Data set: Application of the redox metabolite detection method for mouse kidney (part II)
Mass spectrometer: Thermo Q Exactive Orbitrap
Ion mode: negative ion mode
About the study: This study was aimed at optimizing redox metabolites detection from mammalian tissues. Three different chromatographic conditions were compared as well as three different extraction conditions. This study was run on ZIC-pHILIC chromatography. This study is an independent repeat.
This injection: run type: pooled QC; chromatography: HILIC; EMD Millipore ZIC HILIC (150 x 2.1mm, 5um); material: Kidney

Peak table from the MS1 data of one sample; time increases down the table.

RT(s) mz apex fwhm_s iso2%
1040 388.854 5.5e4 7 -
1040 339.200 4.9e4 4 -
1040 116.924 4.8e4 13 -
1041 330.922 7.5e4 51 -
1043 237.871 7.7e4 3 -
1044 172.917 5.3e4 93 -
1044 105.056 4.7e4 63 -
1046 392.864 7.3e4 55 -
1046 194.940 5.0e4 27 -
1047 281.248 1.6e5 3 -
1047 325.184 5.5e4 21 -
1047 111.045 5.2e4 24 -
1049 169.087 8.0e4 43 -
1049 256.890 7.7e4 7 -
1049 116.080 5.4e4 15 -
1050 96.977 1.2e5 31 -
1050 134.986 5.1e4 52 -
1053 410.836 5.9e4 12 -
1055 314.886 2.9e5 157 -
1058 178.095 4.9e4 21 -
1059 160.910 8.7e4 33 -
1059 157.909 7.0e4 27 -
1059 116.924 4.8e4 10 -
1064 187.098 5.8e4 28 -
1064 234.886 5.6e4 19 -
1065 156.908 2.3e5 48 -
1065 74.994 1.3e5 117 -
1065 158.909 8.0e4 37 -
1065 188.954 5.7e4 70 -
1065 161.009 5.3e4 66 -
1065 344.853 4.8e4 4 -
1065 163.076 4.7e4 7 -
1067 99.926 5.5e4 48 -
1068 436.827 4.7e4 6 -
1070 235.121 4.7e4 3 -
1071 251.947 6.7e4 30 -
1073 223.134 4.7e4 12 -
1074 329.925 1.2e5 44 -
1074 137.036 4.8e4 60 -
1074 159.103 4.6e4 36 -
1076 96.977 1.3e5 66 -
1080 407.902 6.8e4 28 -
1080 148.962 4.8e4 54 -
1082 255.919 5.0e4 9 -
1082 154.087 4.8e4 27 -
1083 173.082 5.7e4 64 -
1085 131.071 5.9e4 84 -
1085 276.932 4.8e4 6 -
1091 332.896 1.2e5 84 -
1092 90.971 4.9e5 54 -
1092 252.944 6.5e4 24 -
1095 114.934 2.7e5 6 -
1097 143.035 4.9e4 12 -
1098 121.029 5.3e5 15 -
1098 109.041 1.1e5 6 -
1101 159.066 5.7e4 73 -
1106 115.004 5.9e4 40 -
1107 336.868 1.0e5 58 -
1107 213.143 5.4e4 106 -
1109 141.056 4.8e4 202 -
1109 234.158 4.6e4 3 -
1116 154.960 1.8e5 168 -
1116 280.905 6.4e4 4 -
1118 172.970 4.5e5 205 -
1118 328.888 5.2e4 13 -
1119 354.879 1.9e5 196 -
1119 89.024 3.8e5 177 -
1119 176.942 6.8e4 108 -
1119 165.997 5.6e4 30 -
1119 134.973 5.4e4 84 -
1121 254.919 4.2e5 166 -
1122 156.943 4.6e5 111 -
1124 161.009 6.6e4 75 -
1125 312.902 5.8e4 3 -
1125 154.947 5.1e4 39 -
1128 344.853 4.7e4 9 -
1130 101.061 3.1e5 247 -
1130 154.972 4.7e4 88 -
1133 168.961 6.3e4 121 -
1134 352.870 5.6e4 3 -
1137 460.843 5.7e4 54 -
1139 220.147 5.0e4 3 -
1140 294.912 1.7e5 67 -
1142 276.901 1.1e5 67 -
1145 323.874 5.1e4 6 -
1145 299.887 4.8e4 12 -
1146 194.952 2.4e5 139 -
1148 117.929 4.7e5 69 -
1148 376.861 1.7e5 111 -
1148 75.045 4.9e4 64 -
1148 343.871 4.8e4 9 -
1152 246.930 1.7e5 73 -
1152 442.831 5.2e4 4 -
1152 284.867 4.9e4 17 -
1153 262.907 2.2e5 91 -
1154 146.966 1.6e5 43 -
1154 234.945 1.3e5 42 -
1154 482.824 7.0e4 19 -
1154 340.909 6.2e4 4 -
1154 342.873 5.2e4 28 -
1154 105.056 4.9e4 63 -
1155 316.893 1.5e5 28 -
1155 288.886 5.9e4 27 -
1156 382.865 8.5e4 19 -
1157 96.977 1.5e5 46 -
1157 355.879 8.8e4 10 -
1157 286.922 7.3e4 42 -
1157 250.920 6.1e4 6 -
1157 426.856 5.5e4 18 -
1157 102.056 5.1e4 27 -
1158 328.879 2.2e5 51 -
1158 448.837 7.5e4 13 -
1158 335.883 6.7e4 3 -
1158 474.833 5.0e4 7 -
1160 434.843 1.6e5 21 -
1160 338.884 1.1e5 14 -
1160 300.916 8.2e4 35 -
1160 371.871 7.6e4 10 -
1160 488.828 5.5e4 13 -
1160 368.871 5.2e4 24 -
1160 558.801 5.1e4 3 -
1160 421.850 4.9e4 9 -
1161 394.851 1.4e5 33 -
1161 344.877 2.5e5 30 -
1161 388.864 1.4e5 9 -
1161 500.814 9.0e4 18 -
1161 318.888 8.5e4 6 -
1161 429.838 7.9e4 4 -
1161 418.866 7.0e4 27 -
1161 92.022 6.4e4 48 -
1161 143.035 5.9e4 22 -
1161 494.827 5.4e4 3 -
1161 258.909 5.2e4 13 -
1161 332.901 4.9e4 13 -
1161 285.902 4.8e4 4 -
1161 547.807 4.8e4 3 -
1161 540.820 4.7e4 9 -
1163 266.929 2.1e5 55 -
1163 306.921 2.1e5 49 -
1163 391.867 1.3e5 4 -
1163 336.888 1.1e5 22 -
1163 424.853 8.6e4 4 -
1163 441.846 7.5e4 4 -
1163 524.830 5.1e4 10 -
1163 322.892 4.9e4 10 -
1163 370.888 4.8e4 4 -
1164 352.894 9.0e4 28 -
1164 172.142 5.0e4 36 -
1164 223.134 4.8e4 4 -
1164 427.855 4.7e4 3 -
1166 350.870 1.0e5 33 -
1166 157.051 5.7e4 33 -
1166 143.916 5.6e4 7 -
1167 291.895 2.4e5 23 -
1167 397.860 2.0e5 30 -
1167 303.902 1.1e5 20 -
1167 442.852 6.5e4 6 -
1167 406.881 6.1e4 29 -
1167 550.811 4.8e4 6 -
1167 689.766 4.7e4 7 -
1169 409.867 1.1e5 30 -
1169 191.020 6.9e4 15 -
1169 444.849 6.5e4 14 -
1170 462.849 8.1e4 9 -
1170 609.790 1.2e5 24 -
1170 389.870 8.6e4 6 -
1170 530.817 8.6e4 3 -
1170 503.823 8.5e4 34 -
1170 374.873 5.4e4 9 -
1170 636.783 5.4e4 7 -
1172 249.170 6.4e4 6 -
1173 578.815 6.4e4 30 -
1173 73.029 3.3e5 252 -
1173 417.855 1.8e5 19 -
1173 439.863 1.0e5 15 -
1173 384.876 8.9e4 22 -
1173 412.886 8.2e4 22 -
1173 821.719 6.4e4 18 -
1173 608.792 5.6e4 6 -
1173 178.975 5.6e4 10 -
1173 134.973 5.0e4 7 -
1173 105.936 4.8e4 9 -
1175 134.986 1.4e5 73 -
1175 441.864 8.5e4 30 -
1175 350.892 7.8e4 18 -
1175 568.814 7.3e4 9 -
1175 156.908 6.1e4 7 -
1175 160.965 5.9e4 9 -
1175 621.797 5.7e4 12 -
1175 427.855 5.1e4 6 -
1175 187.097 4.9e4 15 -
1175 184.961 4.9e4 28 -
1176 613.802 1.3e5 29 -
1176 366.885 1.0e5 27 -
1176 336.900 7.8e4 15 -
1176 117.056 6.7e4 55 -
1176 113.024 6.6e4 24 -
1176 190.943 6.5e4 13 -
1176 686.780 6.3e4 9 -
1176 169.123 6.3e4 16 -
